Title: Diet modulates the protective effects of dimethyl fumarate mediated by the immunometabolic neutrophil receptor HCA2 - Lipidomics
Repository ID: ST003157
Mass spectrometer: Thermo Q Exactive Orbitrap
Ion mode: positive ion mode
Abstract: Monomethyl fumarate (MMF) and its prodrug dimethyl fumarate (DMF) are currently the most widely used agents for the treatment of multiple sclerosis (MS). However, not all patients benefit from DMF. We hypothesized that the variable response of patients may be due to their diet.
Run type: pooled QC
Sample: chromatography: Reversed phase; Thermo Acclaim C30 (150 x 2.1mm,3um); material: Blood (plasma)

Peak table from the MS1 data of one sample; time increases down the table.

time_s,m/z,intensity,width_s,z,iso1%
559,1185.8470,7.1e6,15,2,110
559,816.5903,4.4e6,14,1,56
559,1595.6199,4.1e6,18,-,-
559,2351.6954,3.7e6,24,-,-
559,1982.9320,3.1e6,11,-,-
559,1591.6464,2.6e6,14,-,-
559,1959.8987,1.9e6,27,2,134
559,2375.7050,1.4e6,14,-,-
562,1550.1147,1.1e7,18,1,105
562,717.5911,7.8e6,14,1,42
562,874.5551,4.6e6,10,-,-
562,846.5972,4.3e6,14,1,61
562,1198.3537,3.7e6,14,2,83
566,842.6262,8.1e6,10,1,58
566,848.5376,5.2e6,14,-,-
566,805.5521,2.5e6,14,-,-
566,690.5411,2.4e6,14,-,-
569,1559.1716,1.2e7,10,1,112
569,1583.1713,9.0e6,10,1,122
569,1535.1731,6.8e6,14,-,-
569,1614.1420,5.6e6,21,1,90
569,603.5340,4.0e6,14,-,-
569,1573.1835,2.7e6,25,-,-
569,1638.1396,2.6e6,17,-,-
572,575.5024,8.8e6,14,1,51
572,1600.1657,6.7e6,17,1,105
572,1645.1131,5.3e6,14,1,110
572,1605.1669,4.5e6,39,-,-
572,809.5254,4.2e6,14,-,-
572,751.6005,4.2e6,14,-,-
572,1504.1319,2.0e6,21,-,-
576,1555.1498,6.2e6,20,1,116
576,1499.1741,5.9e6,14,-,-
576,1603.1794,5.6e6,14,-,-
576,2583.6966,1.9e6,11,-,-
576,2557.6905,1.7e6,14,-,-
576,1680.1411,6.8e5,21,-,-
580,909.5450,1.2e7,17,1,68
580,1587.2046,1.1e7,17,1,90
580,1530.1440,8.1e6,24,1,85
